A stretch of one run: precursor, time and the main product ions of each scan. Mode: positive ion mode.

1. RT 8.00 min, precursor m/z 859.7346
801.682 999
184.073 229
859.728 203

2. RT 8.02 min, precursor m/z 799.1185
391.284 999
184.074 389
780.663 336
465.335 259
657.568 176
618.624 171
549.470 161
149.022 153
636.618 130
167.034 55
279.157 29

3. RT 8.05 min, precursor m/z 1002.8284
391.284 999
577.518 621
612.553 588
1002.829 215
149.024 132
339.290 129
313.273 111
279.159 80
595.527 48
167.034 40
261.150 38
408.311 36

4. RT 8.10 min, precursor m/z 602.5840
602.582 999
262.251 218
236.235 136
584.582 99
264.275 38
280.271 28
567.535 25
254.247 17
567.515 15
250.254 10
390.722 8
370.354 8
280.250 7
60.046 7
224.225 6

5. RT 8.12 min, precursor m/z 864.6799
864.682 999
847.446 256
184.073 110
806.569 27
681.633 20
847.648 13
805.617 7
805.547 6

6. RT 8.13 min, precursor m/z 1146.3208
1146.319 999
355.069 124
429.088 120
835.685 112
371.101 96
445.116 96
1111.299 75
835.172 58
341.018 44
281.051 37
503.099 37
500.437 30
519.141 29
297.082 27
834.667 22
577.124 21
836.175 20
836.193 18

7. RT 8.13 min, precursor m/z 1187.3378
1187.342 999
603.542 466
876.155 446
566.550 319
638.565 211
579.593 201
876.675 198
845.649 195
578.584 161
566.448 159
846.174 146
566.598 119
1157.376 114
282.281 112
628.597 84
618.518 83
59.070 39

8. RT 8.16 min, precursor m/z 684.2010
684.200 999
429.088 303
341.018 194
355.071 140
221.084 62
281.052 34
359.029 34
400.986 24
266.999 23
207.033 20
489.052 18
295.101 15
147.066 14
225.042 13
324.991 12
149.044 10
415.034 10
474.995 9

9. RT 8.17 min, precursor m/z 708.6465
88.113 999
708.647 796
663.449 178
673.558 119
667.232 119
262.248 93
691.520 91
690.526 91
88.084 72
88.073 59
667.251 50

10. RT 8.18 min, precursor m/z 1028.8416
603.533 999
391.285 774
638.569 750
339.288 231
1028.837 199
149.023 78
621.545 56
279.160 53
337.273 44
167.034 41
341.306 39
261.152 30
408.312 25
636.527 21

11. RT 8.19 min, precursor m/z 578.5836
578.583 999
266.285 349
560.572 330
312.324 130
284.294 123
511.198 36
81.073 14
560.608 12

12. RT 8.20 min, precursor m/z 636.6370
618.612 999
636.642 586
601.525 521
339.289 377
59.065 297
618.631 196
619.520 176
264.264 115
337.269 72
337.284 72
556.434 56
556.454 56

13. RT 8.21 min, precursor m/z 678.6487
678.652 999
661.556 598
661.444 478
580.534 392
661.488 299
59.062 137
381.286 91
59.066 71
643.559 59

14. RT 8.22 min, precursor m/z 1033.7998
643.518 999
837.676 413
413.265 307
1033.800 210
816.688 157
838.694 106
973.572 76
306.278 21

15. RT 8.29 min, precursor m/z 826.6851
826.676 999
815.697 810
778.609 241
184.074 241
654.615 103
809.631 47
824.049 25
614.637 16
601.523 16

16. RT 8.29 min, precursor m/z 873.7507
815.698 999
184.073 155
873.748 142

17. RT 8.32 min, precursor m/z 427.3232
427.326 999
264.270 312
418.326 231
162.947 94
180.966 76
323.023 41
286.709 19
185.123 15
367.024 11

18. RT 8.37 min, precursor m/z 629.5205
629.523 999
434.337 628
371.111 535
355.293 524
384.314 508
439.375 485
468.405 421
524.472 382
412.350 376
372.111 375
282.050 280
355.071 209
468.437 180
356.283 157
59.062 142
524.488 127
226.055 125
411.336 56

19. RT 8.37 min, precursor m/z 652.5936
617.545 999
652.591 422
353.304 273
339.288 230
337.272 44
261.266 30
635.551 28
355.334 27
616.602 23

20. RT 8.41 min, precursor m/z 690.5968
690.594 999
655.554 737
339.283 725
673.566 723
391.325 595
317.281 292
341.315 269
655.580 187
391.298 108
299.271 32
149.026 22
109.103 19

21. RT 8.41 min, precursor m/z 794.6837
794.681 999
264.268 132
614.623 53
632.626 27
184.073 26
616.641 21
252.265 11
575.497 11
282.275 10
495.364 9
602.613 8
653.560 7
699.269 6
521.377 6
368.386 5
494.397 5

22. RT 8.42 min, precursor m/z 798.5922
391.285 999
149.024 196
279.158 115
167.033 72
261.149 54
408.316 46
113.132 32

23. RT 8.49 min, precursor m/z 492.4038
102.128 999
492.398 301
363.170 294
475.301 233
307.099 149
419.241 133
251.045 115
363.189 93
475.271 79
269.152 53
60.083 31
88.115 23

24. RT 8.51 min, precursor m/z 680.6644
680.663 999
663.447 425
59.063 108
551.326 102
607.386 97
495.265 68
604.602 51
264.266 24
439.201 20
645.569 19
409.329 17
575.507 17
381.304 16
670.615 15
547.459 10
622.619 9
519.442 9
383.317 9

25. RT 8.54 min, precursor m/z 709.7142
709.712 999
88.113 422
604.598 262
622.609 118
264.270 54
671.607 41
236.238 23
668.237 20
282.278 18
59.066 15
586.590 12

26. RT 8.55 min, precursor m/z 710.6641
88.113 999
710.664 843
605.598 666
669.266 390
675.526 261
413.303 256
692.533 220
264.266 218
604.605 185
669.237 173
89.114 156
669.209 130
605.620 124
604.589 124
395.288 100
623.602 84
623.630 84
236.238 77

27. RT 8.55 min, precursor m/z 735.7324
735.732 999
88.113 454
630.611 246
648.622 151
630.648 46
264.272 40
184.075 29
282.276 26
733.375 21
631.600 17
612.604 13
604.617 13
370.367 10
327.074 9

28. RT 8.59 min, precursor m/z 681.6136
664.457 999
608.391 423
552.327 268
496.266 234
576.506 185
551.328 144
59.063 138
408.317 138
681.619 122
495.264 116
407.313 101
664.558 82
440.201 72
552.374 43
384.324 36
646.551 35
439.205 29

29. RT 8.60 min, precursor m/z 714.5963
369.350 999
714.601 963
580.478 88
367.336 70
324.321 66
697.598 64
161.136 62
243.213 57
233.226 56
523.477 56
273.258 40
215.177 36
379.298 35
287.250 21

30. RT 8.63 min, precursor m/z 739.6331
739.630 999
370.358 259
369.349 243
282.277 64
59.064 49
722.511 46
147.118 24
632.626 21
722.490 18
722.588 18
698.542 18
175.148 15
439.352 14
438.329 14
624.507 12
216.183 12
243.211 10
413.271 10

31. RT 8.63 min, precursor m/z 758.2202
758.219 999
281.051 148
503.107 143
429.088 94
341.018 69
355.070 63
415.036 55
221.084 33
299.062 31
359.027 14
326.968 13
147.065 12
207.031 9
149.046 8
295.103 8
741.191 8
266.999 7
400.985 6

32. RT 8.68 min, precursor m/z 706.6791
706.678 999
689.564 165
630.617 103
59.062 79
547.464 74
671.546 73
409.332 72
433.330 71
339.292 66
435.344 58
333.277 44
407.313 35
607.620 35
385.344 34
601.518 34
671.577 33
646.598 30
545.444 27

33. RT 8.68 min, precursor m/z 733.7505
698.606 999
282.275 695
600.535 507
337.274 461
184.078 392
436.353 309
716.524 277
716.497 237
698.491 234
599.497 217
716.591 158
102.142 149
438.365 124
435.356 123
715.570 119
102.130 87
149.131 36
60.082 23

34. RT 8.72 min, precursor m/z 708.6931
708.700 999
386.350 230
59.063 189
691.490 176
589.381 168
385.350 105
645.643 97
593.528 93
387.351 91
650.642 78
411.340 62
667.234 59
203.166 55
88.113 50
165.088 39
651.234 39
59.074 35
631.637 29

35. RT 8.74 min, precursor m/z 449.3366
449.339 999
59.063 970
302.995 38
345.020 20

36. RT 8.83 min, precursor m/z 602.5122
602.503 999
88.113 278
88.117 39

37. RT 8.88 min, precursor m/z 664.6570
646.642 999
664.655 860
496.270 101
608.384 91
284.295 87
298.310 78
264.266 76
262.255 50
282.275 48
263.252 43
316.324 33
282.305 31
629.529 31
608.419 30
495.260 27
369.349 24
646.687 21
263.269 20

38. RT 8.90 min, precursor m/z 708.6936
708.697 999
59.063 106
632.627 41
437.363 37
411.348 30
547.470 29
463.379 22
491.407 21
409.331 18
575.503 18
519.436 14
264.267 8
493.442 8
706.415 7
88.113 6
435.342 6
593.546 6
691.563 5

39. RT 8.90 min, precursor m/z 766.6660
766.674 999
580.537 179
88.113 171
581.538 157
184.075 151
707.498 148
369.355 107
165.097 95
188.138 51
184.081 50
632.617 47

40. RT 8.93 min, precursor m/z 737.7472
737.747 999
88.113 369
632.631 246
650.645 94
264.268 51
614.621 18
282.277 9

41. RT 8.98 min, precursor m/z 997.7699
997.771 999
429.368 596
445.371 265
980.735 98
430.381 64
503.425 37
939.731 32
962.686 29
921.706 28
488.438 26
937.747 25
937.597 18
59.063 16
632.628 15
937.583 14
935.540 14
307.290 12

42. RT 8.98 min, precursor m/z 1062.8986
672.624 999
1062.898 527
413.264 126
1045.842 64

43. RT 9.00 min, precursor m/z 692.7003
692.699 999
657.582 231
59.063 129
393.334 91
675.677 44
674.648 44
339.296 27
339.284 27
674.591 19
674.624 19
413.260 15
675.472 10
674.702 10
632.631 9
59.084 9
414.258 8
393.358 7

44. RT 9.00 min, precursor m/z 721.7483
721.751 999
88.113 354
580.525 100
686.609 94
634.657 64
313.147 36
370.358 35
634.629 31
451.217 29
580.555 27
392.296 27
616.609 22
579.538 22
451.237 19
266.286 18
59.062 17
331.191 16
424.378 14

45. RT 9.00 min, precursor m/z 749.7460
632.628 999
650.649 275
264.267 238
749.753 175
614.619 91
432.344 76
282.278 48
451.363 35
450.357 35
433.350 34
731.617 33
689.594 32
59.062 30
434.657 25
59.069 23

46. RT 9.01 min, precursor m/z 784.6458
784.636 999
184.073 252
597.483 123
487.371 101
599.495 101
767.616 89
749.622 72
573.477 58
489.390 55
465.388 54
463.369 49
491.399 46
748.602 43
571.459 34
782.090 30
432.347 30
463.391 28
601.511 26

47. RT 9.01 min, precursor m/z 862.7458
827.708 999
862.738 929
549.481 247
573.487 194
571.464 172
809.695 131
545.445 109
591.488 89
844.737 73
845.699 72
599.506 67
565.465 60
574.485 41
564.484 41
261.214 41
802.477 39
317.251 36
761.587 31

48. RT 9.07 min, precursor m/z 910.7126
893.719 999
613.481 476
589.482 279
875.708 275
599.503 200
623.502 148
611.464 143
591.495 138
615.492 125
575.500 105
549.486 100
601.518 98
573.487 91
892.708 71
277.216 69
597.490 51
637.480 48
563.463 40

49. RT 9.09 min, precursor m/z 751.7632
751.759 999
88.113 299
646.646 202
710.384 177
664.656 97
652.658 88
278.282 51
634.658 44
585.434 30
733.542 27
709.376 26
691.529 17
344.144 13
628.646 13
616.643 12
433.349 11
691.610 11
665.509 10

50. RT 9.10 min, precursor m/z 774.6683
756.552 999
221.084 689
184.073 677
774.660 630
369.122 406
295.104 309
757.238 299
371.123 298
297.102 285
222.084 282
370.123 244
223.083 212
281.053 193
207.032 170
296.112 142
371.110 108
239.094 105
756.596 104

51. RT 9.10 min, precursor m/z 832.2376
832.240 999
355.070 270
281.052 65
503.108 48
429.089 43
221.085 37
415.035 34
341.016 23
577.129 15
295.108 12
815.218 10
400.984 9
299.058 8
147.067 7
225.047 7
299.070 6
489.048 6
266.997 6

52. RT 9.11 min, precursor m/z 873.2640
873.266 999
184.079 236
786.602 156
855.758 148
855.723 131
599.500 89
561.489 86
785.586 81
587.495 70
59.064 69
870.615 43
601.466 36
575.479 35
210.086 21
573.454 17

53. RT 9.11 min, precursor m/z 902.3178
902.318 999
88.113 251
604.535 102
59.064 89
601.539 68
184.075 56
291.209 47
59.084 43

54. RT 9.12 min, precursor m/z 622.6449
622.645 999
604.635 266
268.299 199
282.315 68
354.371 55
340.355 34
605.630 30
286.313 26
321.278 16
300.329 14
264.272 8
369.360 7
325.317 7
557.296 7
539.247 6

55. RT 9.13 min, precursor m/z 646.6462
646.645 999
264.268 252
278.283 124
628.635 68
370.352 39
282.278 36
616.641 33
292.297 27
628.663 18
266.282 18
296.296 18
252.266 17
369.348 11
149.019 10
391.291 7
629.359 7
247.237 5

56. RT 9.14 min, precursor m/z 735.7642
576.503 999
462.366 213
575.507 186
438.363 171
461.357 129
437.363 123
548.475 65
550.477 54
440.388 51
520.443 49
367.223 48
718.607 46
463.372 45
464.395 42
349.216 40
466.391 37
184.073 36
547.465 33

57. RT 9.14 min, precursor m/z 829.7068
829.705 999
184.072 104
605.457 76
563.402 54
770.469 33
565.426 31
742.672 16
600.502 12
812.608 11
812.720 11
801.730 11
333.309 11
59.062 9
801.700 6
88.115 6
185.076 5
646.480 5

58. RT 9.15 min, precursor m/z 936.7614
936.753 999
901.725 191
575.503 159
919.739 124
591.495 66
615.498 53
589.484 48
639.496 39
617.508 33
625.511 32
599.507 25
637.488 22
285.224 21
649.527 21
619.524 20
883.782 19
623.520 18
918.720 18

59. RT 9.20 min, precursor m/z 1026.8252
1026.829 999
429.371 329
430.381 208
445.365 103
88.114 42
517.491 40
964.604 31
446.378 29
939.704 12
925.746 12
417.377 10
165.087 10
636.646 10
307.305 9
102.127 9
447.384 8
946.579 8
403.355 8

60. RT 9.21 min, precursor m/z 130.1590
130.160 999
88.113 234
74.100 116
67.056 47

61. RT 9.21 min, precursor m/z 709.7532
429.370 999
674.606 961
370.353 834
709.761 806
371.362 741
646.654 695
622.649 646
369.350 498
88.114 393
691.638 292
674.579 264
401.352 259
367.334 248
372.355 214
691.684 195
664.652 143
368.335 142
622.404 138

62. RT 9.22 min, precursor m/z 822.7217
822.716 999
804.724 458
804.700 411
804.549 400
762.631 318
264.270 207
184.073 196
262.250 157
502.503 155
563.467 131
805.681 79
549.451 65
518.484 63
804.645 52
493.376 41
175.169 37
234.222 28
762.600 25

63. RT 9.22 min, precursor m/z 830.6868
830.693 999
519.438 355
521.452 221
813.666 114
547.472 68
184.073 65
599.501 48
88.115 39
647.496 31
771.500 27
517.424 26
723.342 25
601.531 21
531.402 19
313.270 16
741.364 15
575.489 13
795.651 13

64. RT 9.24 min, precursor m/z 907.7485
596.474 999
598.488 836
595.469 593
890.694 554
578.523 538
872.740 499
616.504 476
577.518 359
597.486 332
590.490 327
856.745 326
600.499 281
615.501 203
589.482 148
622.502 146
854.718 143
838.728 131
311.258 123

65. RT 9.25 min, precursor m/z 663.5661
383.329 999
607.395 508
495.269 440
369.353 408
562.414 177
576.438 143
646.591 98
370.355 86
646.612 76
551.309 70
439.203 63
147.119 48
175.151 46
439.222 42
371.356 38
71.086 34
646.569 25
273.171 25

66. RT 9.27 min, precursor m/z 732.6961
732.697 999
88.113 130
369.354 93
184.074 90
715.603 65
697.615 50
370.361 47
672.598 42
393.354 37
591.563 33
371.360 30
715.681 29
395.372 21
367.332 21
435.387 17
369.331 16
337.270 15
303.225 14

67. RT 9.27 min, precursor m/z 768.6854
627.545 999
184.073 908
88.115 599
102.131 251
285.283 157
708.520 83

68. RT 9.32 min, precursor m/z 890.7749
855.742 999
890.772 844
599.502 295
573.484 252
577.517 216
601.518 161
591.493 97
261.221 80
575.501 80
590.485 72
837.731 71
603.523 70
592.502 65
593.504 63
873.746 37
602.511 31
243.211 25
617.511 21

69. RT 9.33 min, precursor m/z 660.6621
660.661 999
264.267 189
292.299 156
642.664 101
387.362 50
642.646 42
282.285 30
310.309 23
252.270 22
280.294 20
291.198 12
282.269 8
643.568 6
630.658 6

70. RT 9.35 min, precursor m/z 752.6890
752.686 999
88.113 417
637.581 19
370.351 14
361.268 14
734.617 13
177.158 10
367.349 9
74.097 9

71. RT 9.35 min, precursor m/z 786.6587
786.652 999
184.072 360
575.499 119
465.391 93
769.617 63
489.394 59
519.436 59
599.505 59
467.406 58
573.488 55
487.376 53
491.409 53
513.387 50
603.527 45
571.470 44
547.466 41
545.459 36
515.405 35

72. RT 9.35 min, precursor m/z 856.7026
856.712 999
545.454 227
839.669 132
547.474 109
773.535 99
549.489 93
761.509 82
791.543 49
573.494 48
821.604 47
600.502 26
184.071 24
549.468 22
673.511 20
625.526 18
615.511 18
88.114 17
521.264 16

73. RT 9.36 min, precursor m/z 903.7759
903.766 999
843.588 76
59.063 49
886.705 30
886.741 26
573.488 21
841.511 20
701.677 19
783.576 15
629.479 13
598.487 13
88.113 13
577.516 13
886.779 10
868.749 10
602.524 9
630.480 7
841.595 5

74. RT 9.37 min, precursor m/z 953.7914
953.783 999
936.694 198
88.113 29
895.721 27
935.713 18
846.567 17
767.620 17
936.731 16
893.591 16
59.063 15
291.233 13
445.365 13
656.525 12
292.227 8
600.479 7
348.268 6

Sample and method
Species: Homo sapiens
This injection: time: visit 4; material: plasma; clinical group: metabolic syndrome
Project: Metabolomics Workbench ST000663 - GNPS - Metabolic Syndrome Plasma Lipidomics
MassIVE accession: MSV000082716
